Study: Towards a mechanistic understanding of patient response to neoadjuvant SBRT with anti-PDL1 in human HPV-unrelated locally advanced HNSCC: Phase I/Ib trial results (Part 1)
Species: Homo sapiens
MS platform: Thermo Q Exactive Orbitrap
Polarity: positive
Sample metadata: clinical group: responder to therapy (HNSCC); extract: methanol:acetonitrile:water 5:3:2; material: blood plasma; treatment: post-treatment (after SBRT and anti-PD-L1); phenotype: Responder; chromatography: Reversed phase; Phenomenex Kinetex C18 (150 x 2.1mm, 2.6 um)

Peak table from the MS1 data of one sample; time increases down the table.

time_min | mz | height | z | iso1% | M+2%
1.24 | 154.123 | 3.0e4 | - | - | -
1.24 | 129.091 | 2.7e4 | - | - | -
1.25 | 141.051 | 3.5e4 | - | - | -
1.25 | 111.969 | 2.8e4 | - | - | -
1.25 | 102.536 | 8.7e4 | - | - | -
1.25 | 106.050 | 2.8e4 | - | - | -
1.25 | 90.977 | 2.8e4 | - | - | -
1.26 | 115.087 | 3.4e4 | - | - | -
1.26 | 100.033 | 2.9e4 | - | - | -
1.26 | 109.076 | 2.9e4 | - | - | -
1.26 | 130.159 | 2.7e4 | - | - | -
1.27 | 141.983 | 2.6e4 | - | - | -
1.28 | 167.090 | 3.5e5 | - | - | -
1.28 | 75.056 | 2.1e5 | - | - | -
1.28 | 135.003 | 9.1e4 | - | - | -
1.28 | 533.938 | 8.7e4 | - | - | -
1.28 | 167.047 | 5.3e4 | - | - | -
1.28 | 179.091 | 3.4e4 | - | - | -
1.28 | 161.970 | 2.8e4 | - | - | -
1.28 | 130.967 | 2.7e4 | - | - | -
1.28 | 269.247 | 2.5e4 | - | - | -
1.29 | 79.019 | 1.6e5 | - | - | -
1.29 | 154.967 | 3.1e4 | - | - | -
1.29 | 137.071 | 3.0e4 | - | - | -
1.29 | 156.042 | 6.7e4 | - | - | -
1.29 | 100.012 | 3.2e4 | - | - | -
1.29 | 190.107 | 2.9e4 | - | - | -
1.30 | 173.066 | 3.1e4 | - | - | -
1.31 | 88.024 | 1.3e5 | - | - | -
1.31 | 121.101 | 3.7e4 | - | - | -
1.31 | 225.185 | 3.3e4 | - | - | -
1.31 | 113.096 | 2.8e4 | - | - | -
1.32 | 209.092 | 1.1e5 | - | - | -
1.32 | 192.065 | 4.2e4 | - | - | -
1.32 | 374.098 | 3.5e4 | - | - | -
1.32 | 350.029 | 3.1e4 | - | - | -
1.32 | 172.170 | 3.0e4 | - | - | -
1.32 | 152.995 | 2.9e4 | - | - | -
1.32 | 359.028 | 2.6e4 | - | - | -
1.33 | 127.058 | 3.4e4 | - | - | -
1.34 | 447.117 | 3.4e4 | - | - | -
1.34 | 667.176 | 3.2e4 | - | - | -
1.34 | 218.139 | 3.2e4 | - | - | -
1.34 | 193.122 | 2.5e4 | - | - | -
1.35 | 155.975 | 3.6e4 | - | - | -
1.35 | 331.284 | 3.2e4 | - | - | -
1.36 | 127.076 | 9.1e4 | - | - | -
1.36 | 215.164 | 2.5e4 | - | - | -
1.36 | 143.997 | 2.8e5 | - | - | -
1.36 | 159.969 | 2.3e5 | - | - | -
1.36 | 230.070 | 1.1e5 | - | - | -
1.36 | 70.074 | 5.9e4 | - | - | -
1.36 | 102.971 | 4.8e4 | - | - | -
1.36 | 186.981 | 4.2e4 | - | - | -
1.36 | 139.087 | 3.8e4 | - | - | -
1.36 | 269.247 | 3.5e4 | - | - | -
1.36 | 188.128 | 3.5e4 | - | - | -
1.36 | 297.242 | 3.3e4 | - | - | -
1.36 | 120.981 | 3.2e4 | - | - | -
1.36 | 202.029 | 3.2e4 | - | - | -
1.36 | 187.071 | 3.1e4 | - | - | -
1.36 | 125.107 | 2.9e4 | - | - | -
1.36 | 146.060 | 2.8e4 | - | - | -
1.36 | 125.024 | 2.7e4 | - | - | -
1.36 | 117.074 | 2.6e4 | - | - | -
1.36 | 357.066 | 2.5e4 | - | - | -
1.37 | 141.959 | 2.4e5 | - | - | -
1.37 | 125.071 | 1.3e5 | - | - | -
1.37 | 128.019 | 1.1e5 | - | - | -
1.37 | 189.043 | 8.7e4 | - | - | -
1.37 | 205.016 | 5.5e4 | - | - | -
1.37 | 100.025 | 4.4e4 | - | - | -
1.37 | 116.043 | 3.7e4 | - | - | -
1.37 | 94.066 | 3.4e4 | - | - | -
1.37 | 125.043 | 3.4e4 | - | - | -
1.37 | 188.092 | 2.8e4 | - | - | -
1.37 | 211.133 | 2.7e4 | - | - | -
1.37 | 245.034 | 4.5e4 | - | - | -
1.37 | 110.072 | 2.6e4 | - | - | -
1.39 | 95.050 | 2.3e4 | - | - | -
1.39 | 100.033 | 2.7e4 | - | - | -
1.40 | 67.055 | 2.8e4 | - | - | -
1.40 | 171.065 | 2.7e4 | - | - | -
1.41 | 99.532 | 3.3e5 | - | - | -
1.41 | 221.060 | 8.2e4 | - | - | -
1.41 | 70.013 | 6.8e4 | - | - | -
1.41 | 154.967 | 3.2e4 | - | - | -
1.41 | 190.107 | 2.8e4 | - | - | -
1.41 | 184.986 | 1.0e5 | - | - | -
1.41 | 360.150 | 8.2e4 | - | - | -
1.41 | 207.054 | 5.5e4 | - | - | -
1.41 | 227.164 | 3.4e4 | - | - | -
1.41 | 167.081 | 2.8e4 | - | - | -
1.41 | 197.117 | 2.8e4 | - | - | -
1.41 | 217.106 | 2.6e4 | - | - | -
1.41 | 162.998 | 2.5e4 | - | - | -
1.41 | 195.061 | 2.3e4 | - | - | -
1.42 | 122.055 | 6.7e4 | - | - | -
1.42 | 510.862 | 4.0e4 | - | - | -
1.42 | 115.070 | 3.2e4 | - | - | -
1.42 | 359.028 | 3.0e4 | - | - | -
1.42 | 107.086 | 2.7e4 | - | - | -
1.42 | 203.091 | 2.7e4 | - | - | -
1.42 | 109.076 | 2.6e4 | - | - | -
1.42 | 140.034 | 3.0e4 | - | - | -
1.42 | 331.284 | 2.9e4 | - | - | -
1.43 | 146.118 | 1.3e5 | - | - | -
1.43 | 122.020 | 4.5e4 | - | - | -
1.43 | 539.145 | 3.0e4 | - | - | -
1.43 | 150.055 | 2.6e4 | - | - | -
1.44 | 128.107 | 1.9e5 | - | - | -
1.44 | 263.149 | 3.1e4 | - | - | -
1.45 | 332.119 | 1.1e5 | - | - | -
1.45 | 173.078 | 8.5e4 | - | - | -
1.45 | 220.118 | 3.6e4 | - | - | -
1.45 | 172.206 | 3.2e4 | - | - | -
1.45 | 215.164 | 3.0e4 | - | - | -
1.45 | 714.702 | 2.9e4 | - | - | -
1.45 | 179.107 | 2.9e4 | - | - | -
1.45 | 305.179 | 2.9e4 | - | - | -
1.45 | 172.170 | 2.6e4 | - | - | -
1.45 | 183.989 | 2.6e4 | - | - | -
1.45 | 217.107 | 2.5e4 | - | - | -
1.46 | 150.014 | 5.8e4 | - | - | -
1.46 | 154.123 | 2.9e4 | - | - | -
1.48 | 110.072 | 2.6e4 | - | - | -
1.48 | 146.060 | 2.7e4 | - | - | -
1.48 | 227.022 | 2.2e4 | - | - | -
1.48 | 121.065 | 2.2e4 | - | - | -
1.50 | 162.998 | 3.2e4 | - | - | -
1.50 | 155.975 | 2.9e4 | - | - | -
1.50 | 125.107 | 2.7e4 | - | - | -
1.50 | 100.048 | 2.7e4 | - | - | -
1.50 | 150.027 | 3.6e4 | - | - | -
1.50 | 162.007 | 3.6e4 | - | - | -
1.50 | 594.157 | 3.3e4 | - | - | -
1.50 | 381.986 | 2.8e4 | - | - | -
1.51 | 150.091 | 3.6e4 | - | - | -
1.51 | 182.092 | 3.4e4 | - | - | -
1.51 | 140.082 | 3.3e4 | - | - | -
1.51 | 91.028 | 3.3e4 | - | - | -
1.51 | 129.091 | 3.2e4 | - | - | -
1.51 | 206.100 | 2.5e4 | - | - | -
1.51 | 125.024 | 2.4e4 | - | - | -
1.52 | 266.138 | 2.2e4 | - | - | -
1.52 | 208.097 | 2.1e4 | - | - | -
1.52 | 80.025 | 3.1e4 | - | - | -
1.52 | 115.070 | 2.7e4 | - | - | -
1.52 | 117.074 | 2.1e4 | - | - | -
1.53 | 134.060 | 2.6e4 | - | - | -
1.54 | 193.122 | 2.9e4 | - | - | -
1.54 | 223.096 | 2.5e4 | - | - | -
1.55 | 197.117 | 2.9e4 | - | - | -
1.55 | 687.865 | 2.8e4 | - | - | -
1.56 | 505.907 | 1.6e5 | - | - | -
1.56 | 241.179 | 3.9e4 | - | - | -
1.56 | 167.081 | 3.0e4 | - | - | -
1.56 | 154.967 | 2.5e4 | - | - | -
1.56 | 171.065 | 2.5e4 | - | - | -
1.56 | 192.050 | 2.4e4 | - | - | -
1.56 | 135.080 | 8.1e4 | - | - | -
1.56 | 482.154 | 4.1e4 | - | - | -
1.56 | 221.117 | 3.6e4 | - | - | -
1.56 | 107.086 | 3.2e4 | - | - | -
1.56 | 215.164 | 2.7e4 | - | - | -
1.56 | 156.077 | 2.7e4 | - | - | -
1.56 | 186.112 | 2.6e4 | - | - | -
1.56 | 128.082 | 2.5e4 | - | - | -
1.56 | 150.055 | 2.4e4 | - | - | -
1.58 | 375.878 | 4.6e4 | - | - | -
1.58 | 584.206 | 3.0e4 | - | - | -
1.59 | 658.740 | 7.2e4 | - | - | -
1.59 | 331.284 | 3.5e4 | - | - | -
1.59 | 159.102 | 3.5e4 | - | - | -
1.59 | 144.138 | 3.4e4 | - | - | -
1.59 | 140.034 | 3.2e4 | - | - | -
1.59 | 75.045 | 3.2e4 | - | - | -
1.59 | 141.983 | 3.1e4 | - | - | -
1.59 | 182.092 | 2.7e4 | - | - | -
1.59 | 163.112 | 2.5e4 | - | - | -
1.59 | 162.112 | 4.4e4 | - | - | -
1.59 | 220.118 | 3.9e4 | - | - | -
1.59 | 141.051 | 3.5e4 | - | - | -
1.59 | 435.170 | 2.6e4 | - | - | -
1.61 | 138.066 | 3.3e4 | - | - | -
1.61 | 180.990 | 3.1e4 | - | - | -
1.61 | 130.159 | 2.6e4 | - | - | -
1.61 | 75.101 | 3.1e4 | - | - | -
1.61 | 109.023 | 2.8e4 | - | - | -
1.61 | 127.058 | 2.8e4 | - | - | -
1.61 | 95.050 | 2.2e4 | - | - | -
1.62 | 167.055 | 2.3e5 | - | - | -
1.62 | 205.086 | 8.5e4 | - | - | -
1.62 | 140.071 | 7.7e4 | - | - | -
1.62 | 73.533 | 3.2e4 | - | - | -
1.62 | 520.138 | 3.1e4 | - | - | -
1.62 | 109.076 | 3.0e4 | - | - | -
1.62 | 120.066 | 2.8e4 | - | - | -
1.62 | 172.206 | 2.8e4 | - | - | -
1.62 | 161.970 | 2.5e4 | - | - | -
